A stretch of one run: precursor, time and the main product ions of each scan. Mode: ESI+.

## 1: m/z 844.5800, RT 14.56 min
724.5325 100
759.1412 62
762.2141 58
786.5519 39
785.5841 35
502.5027 30
520.6766 27
814.1187 26
784.3000 25
763.2606 24
264.3104 20
787.6678 16
826.7011 16
808.8696 14
812.8559 11
815.0334 11
725.4191 10
760.0198 10
440.0243 10
408.2610 10
665.5199 10
542.5944 8

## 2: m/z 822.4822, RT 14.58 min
822.4885 100
184.0732 22
604.3340 13
766.4391 8
386.1714 5
639.4944 4
548.2726 2
185.0765 2
420.5059 1
498.4847 1
514.8440 1
649.2640 1
102.9986 1
223.1264 1
726.6692 1
289.0639 1
521.6133 1
287.2580 1
470.5362 1
90.1241 1

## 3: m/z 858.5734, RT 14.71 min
773.4888 100
800.8343 93
799.6401 88
776.8517 77
798.4612 71
673.6026 67
840.9137 64
774.3826 50
826.6177 40
815.0939 33
675.6489 30
606.3488 30
814.2004 26
713.5884 24
547.5678 24
797.0991 22
841.7267 19
848.4521 19
498.5317 18
658.6411 18
525.3489 18
569.9679 17

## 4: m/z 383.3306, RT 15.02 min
365.3297 100
247.2244 16
323.1892 16
163.0997 12
366.4059 11
157.0759 11
239.2484 10
175.1381 9
298.0552 9
355.2404 8
299.0322 8
325.2249 7
271.2557 7
197.2097 6
285.2862 6
295.3010 6
171.1947 5
303.3610 5
189.2108 5
147.1617 5
211.1055 4
301.1002 4

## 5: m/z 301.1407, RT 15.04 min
283.2398 100
241.2606 61
255.2899 35
240.2411 30
259.2133 18
183.1785 11
217.1974 10
162.1138 10
187.1846 9
229.1761 9
121.1310 9
206.1465 8
156.2033 7
219.0134 6
141.0417 6
245.2342 6
243.0022 6
284.2615 6
271.2810 5

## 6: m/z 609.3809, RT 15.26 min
363.1705 100
317.9160 36
372.2437 32
365.6675 31
559.8590 29
247.2932 28
167.9357 27
598.5182 26
179.0774 26

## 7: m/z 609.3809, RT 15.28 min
591.4941 100
551.5352 67
592.4189 51
590.5229 47
419.1583 47
475.2693 31
553.4047 24
549.2966 23
527.0573 23
565.0919 22
577.4745 19
461.2962 19
538.4032 15
195.0814 12
573.3857 12
539.4032 11
565.7100 11
412.3026 11
548.1961 11
524.2181 11
464.3606 11
546.2741 10

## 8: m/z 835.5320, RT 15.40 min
750.5175 100
650.5851 28
575.6401 25
776.5643 13
753.3325 11
777.5646 8
817.6232 7
649.6122 6
775.2943 6
792.0017 6
357.0091 4

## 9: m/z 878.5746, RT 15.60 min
287.0370 100
793.7726 46
791.5814 36
861.5667 35
792.7795 25
797.2921 24
819.3788 22
818.4449 20
739.6366 17
842.4346 16
796.4201 14
604.8315 14
860.7066 13
833.8051 13
737.8406 13
821.1030 12
579.5652 12
735.3715 11
844.8635 10
847.8833 10
794.6832 10
840.7255 10

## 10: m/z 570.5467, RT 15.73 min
272.2409 100
225.2110 48
254.2072 20
328.2525 14
496.5225 14
135.0622 8
271.2253 6
137.0497 5
207.1266 5
149.1550 4
123.0833 4

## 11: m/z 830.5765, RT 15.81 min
812.6185 100
645.4144 66
745.5518 49
748.4656 38
813.5977 35
184.0713 34
674.5153 29
743.5541 28
685.4916 27
570.6014 25
749.2348 19
804.7083 19
786.8990 16
571.5494 15
771.1166 14
773.0018 14
784.5186 14
474.5200 13
646.4515 13
790.2242 12
810.4036 11
791.5527 11

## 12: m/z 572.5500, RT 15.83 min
272.2640 100
273.2604 90
225.0914 39
226.1465 30
274.2654 26
497.5857 21
329.3774 19
255.2693 17
554.7763 16
254.2934 13
516.3296 11
555.4525 10
121.1211 8
207.2368 7
328.2667 7
137.1588 7
135.0929 7
498.5706 6
123.0307 6
514.5104 5
563.3939 5
208.2374 5

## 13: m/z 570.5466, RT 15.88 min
272.2995 100
514.3080 52
225.2303 47
254.2937 18
135.0617 10
271.2844 10
513.2557 8
553.5416 7
149.1647 6
515.3431 6
136.9961 4
123.1176 4

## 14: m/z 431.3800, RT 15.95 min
165.0877 100
166.0856 68
167.0804 53
413.3656 50
402.3685 36
403.3815 28
412.3697 28
205.1270 21
206.1204 20
207.1394 16
164.1831 11
220.1480 11
191.1450 10
163.1356 10
219.1526 9
221.1346 8
177.1136 8
192.1316 7
193.1034 6
175.0968 6
176.1245 6
149.0932 6

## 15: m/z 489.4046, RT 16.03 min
431.3718 100
471.3771 25
447.3503 19
472.4125 13
429.3029 12
481.3016 9

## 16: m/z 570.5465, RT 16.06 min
570.5450 100
272.2617 67
225.1552 29
254.2712 14
328.3826 10
496.5226 8
135.0524 5
149.0718 3
137.0819 3
271.3273 3
123.0693 3

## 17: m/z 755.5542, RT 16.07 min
184.0732 100
638.4510 36
514.4587 32
570.5466 29
185.0769 12
697.5254 9

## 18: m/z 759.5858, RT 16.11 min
741.4588 100
700.5668 73
701.6310 69
697.5861 68
570.5587 61
574.7239 59
699.5815 56
504.1202 49
184.0473 42
750.3333 41
742.5831 40
571.7384 39
739.5285 37
729.4886 26
281.0892 23
474.4480 22
724.7262 20
619.4774 19
727.6899 18
635.4166 17
502.4399 17
594.5034 15

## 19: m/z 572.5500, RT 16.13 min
273.2392 100
272.2628 91
225.1482 51
226.1757 36
497.5248 23
254.2371 20
255.2629 19
329.3011 16
328.3083 13
135.0746 12
123.0799 7
149.0848 7
136.0727 6
137.0612 6
274.2186 6
151.0893 5
150.1366 5
121.0448 5
207.1470 4
515.5256 4
172.1674 4

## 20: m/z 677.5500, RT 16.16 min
184.0733 100
185.0770 28
186.0778 13

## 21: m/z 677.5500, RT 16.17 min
184.0445 100
185.0540 36
186.0280 19
659.5324 17

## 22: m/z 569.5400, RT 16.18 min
272.3180 100
225.1888 46
254.2786 22
328.3484 13
496.5328 12
135.0745 10
149.1122 6
137.1057 5
121.0820 4
123.0817 4
207.2008 4

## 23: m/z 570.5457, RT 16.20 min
272.2893 100
225.1810 40
254.2847 19
273.2985 19
328.3210 16
496.5318 12
135.0167 10
226.2729 7
149.1284 7
497.5610 5
137.1270 5
158.1896 4
123.1473 4
207.1858 4

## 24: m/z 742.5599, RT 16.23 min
619.5884 100
618.6058 54
570.5804 33
697.5692 29
698.7037 28
184.1905 24
683.6562 19
724.4623 10
684.4756 9
686.9854 7
590.4578 7
617.6974 7
601.6854 6
699.7820 5
725.3347 5
679.9423 5
657.5421 5
682.6157 5

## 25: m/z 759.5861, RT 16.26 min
701.5186 100
700.7126 79
699.5745 64
572.5320 55
574.7155 53
299.0398 49
184.0738 45
742.7017 40
281.0405 31
282.1165 28
570.6525 28
715.0393 27
619.6079 27
184.9874 25
741.9876 24
586.5503 22
635.5583 21
504.0868 17
505.1019 16
723.5314 16
716.4045 15
662.2117 14

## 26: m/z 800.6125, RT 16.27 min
741.4827 100
713.5547 56
742.5317 18
617.4802 15
712.4858 8
714.5176 6

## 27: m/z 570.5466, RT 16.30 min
272.3327 100
225.2647 43
254.2971 19
328.3850 18
496.6561 17
135.1333 11
271.2437 10
149.1061 8
207.2125 5
137.1176 4

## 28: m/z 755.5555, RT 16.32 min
184.0732 100
570.5464 61
572.5010 19
185.0768 11
696.4935 11
638.4510 8
514.4590 7

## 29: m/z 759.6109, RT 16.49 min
700.4418 100
576.3857 39
701.5113 17
184.1119 16
715.6600 12
723.5743 10
741.4391 9
523.3196 8
594.5209 7
621.1605 6
577.3658 5
504.1497 5
502.4382 4
730.3952 4
716.4432 4

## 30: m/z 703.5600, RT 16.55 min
184.0522 100
185.0632 35
685.6002 18
186.0767 15

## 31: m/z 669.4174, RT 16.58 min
611.4457 100
651.5919 24
610.8237 15
311.2920 12
636.6175 11
614.4423 10
609.5251 8
367.3510 8
626.6962 8
544.5742 7
283.8175 6
652.4399 6
325.2530 6
634.0686 5
543.5163 5
436.3334 5
215.1667 5
613.3912 5
533.3806 5
452.4327 5
598.6044 4

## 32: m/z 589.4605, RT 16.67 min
531.3564 100
571.5983 20
570.8151 16
504.2340 10
557.5829 7
277.3124 6
406.8579 5
513.2230 5
515.2865 5
579.9851 4
459.2675 4
445.5071 4
553.5844 4

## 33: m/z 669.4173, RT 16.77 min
611.2309 100
651.5037 88
283.2743 36
311.2914 30
652.4990 25
584.9534 21
629.2675 20
588.0521 17
571.4705 17
523.4943 16
454.5329 16
567.5972 15
624.5741 15
575.4474 14
606.8691 14
597.9481 14
610.0468 14
251.1752 13
556.5016 13
660.4531 13
495.3364 13
341.2321 13

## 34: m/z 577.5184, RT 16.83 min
577.5266 100
265.2168 60
239.1870 25
247.2107 11
321.2561 10
503.5687 7
135.0696 6
151.0697 5
137.0888 4
123.0837 3
165.1566 3
559.5290 3
221.2118 3

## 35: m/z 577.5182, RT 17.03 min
577.5262 100
265.2139 36
239.2018 14
237.1691 13
559.4890 13
503.4514 7
247.2478 7
267.2023 7
135.0608 5
560.4930 5
321.3047 5
558.5494 4
165.1499 4
266.2069 4
123.1209 4
149.0316 3
151.1423 3
569.1896 3
293.2321 3
137.0928 3
517.1206 3
219.2183 2

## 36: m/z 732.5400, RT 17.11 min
184.0180 100
185.0177 32
591.5273 16
186.0482 10

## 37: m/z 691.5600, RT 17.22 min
184.0732 100
185.0770 25
186.0777 12

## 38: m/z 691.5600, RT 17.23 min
184.0381 100
185.0082 32
673.5376 12
186.0017 11

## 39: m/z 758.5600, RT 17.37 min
184.0827 100
185.0373 27
186.0627 11

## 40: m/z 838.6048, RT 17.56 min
653.5791 100
778.5307 44
780.5756 26
779.5469 7

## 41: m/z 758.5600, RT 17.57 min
184.0832 100
185.0879 24
186.0810 8
699.5905 4

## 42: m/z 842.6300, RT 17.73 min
804.6194 100
784.6182 52
805.6209 30
771.6503 9
783.7066 9

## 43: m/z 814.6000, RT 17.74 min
629.5260 100
756.5381 79
628.5190 16
627.5219 12
673.6481 9

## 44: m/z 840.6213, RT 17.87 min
782.6339 100
655.7373 49
781.5921 31
780.3843 14
823.7000 8
797.1370 6
502.3395 6
805.6978 5
755.6395 5
804.6281 5
629.6400 5
657.4997 4
808.8502 4

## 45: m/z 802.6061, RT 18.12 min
720.5229 100
744.5942 57
743.5727 25
721.5018 16
742.5676 4

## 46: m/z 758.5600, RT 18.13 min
183.9938 100
185.0012 28
186.0255 12
758.5581 10
698.4552 5

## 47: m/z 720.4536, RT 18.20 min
450.1678 100
385.1244 37
677.3904 33
494.2102 28
429.1822 17
451.1637 17
167.9367 15
428.1600 14
596.4599 12
595.4568 12
678.4077 10
495.2168 6
472.2440 6
386.1339 6

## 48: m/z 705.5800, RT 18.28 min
184.0732 100
185.0769 25
186.0776 10

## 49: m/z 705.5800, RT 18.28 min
184.0471 100
185.0159 28
687.5886 12
186.0189 11
686.4786 5

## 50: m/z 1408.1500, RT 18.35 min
704.5541 100
703.5767 89
887.5984 81
886.5947 58
705.5316 19
888.5980 18
718.5657 4

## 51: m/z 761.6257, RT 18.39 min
703.5688 100
184.1985 62
743.6025 40
634.6524 31
620.7150 22
462.8519 19
523.2477 17
548.3014 16
473.4578 16
719.1052 15
446.2772 15
578.3425 14
621.6458 14
649.7829 14
701.5931 13
526.2749 12
356.0091 11
599.7365 9
281.9626 8
607.4944 8
478.4130 7
732.8819 7

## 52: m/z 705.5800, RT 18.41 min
184.0732 100
185.0768 26
186.0777 11

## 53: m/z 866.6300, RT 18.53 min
808.6715 100
834.6619 26
726.5269 21
848.8230 16
755.6743 16
754.7055 16
807.6312 14
806.8754 14
735.6296 10
625.7184 8
760.5146 7
542.5805 6
763.4907 5
681.5374 5
828.5533 5
829.7487 4
781.4756 4
738.4300 4

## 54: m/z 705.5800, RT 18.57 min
184.0733 100
185.0770 27
186.0776 12

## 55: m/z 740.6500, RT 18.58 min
184.0340 100
185.0315 26
722.7643 16
710.7896 10
186.0483 10

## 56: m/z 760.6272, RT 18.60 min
577.5630 100
701.5552 38
146.9818 11

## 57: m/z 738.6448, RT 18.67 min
184.0116 100
185.0108 15
721.5967 14

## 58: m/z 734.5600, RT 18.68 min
183.9991 100
185.0069 26
185.9968 12
685.2156 5

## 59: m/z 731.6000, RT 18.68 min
184.0461 100
185.0546 27
682.1818 23
713.5899 18
186.1315 10
683.1921 7

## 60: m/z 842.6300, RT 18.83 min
784.5454 100
804.5009 26
783.5214 15
657.5814 6
805.6022 4

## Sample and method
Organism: Homo sapiens
Acquired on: LTQ Velos ETD
Material: blood plasma
Clinical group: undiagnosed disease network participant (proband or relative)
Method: LC-MS/MS lipidomics, positive mode
Dataset: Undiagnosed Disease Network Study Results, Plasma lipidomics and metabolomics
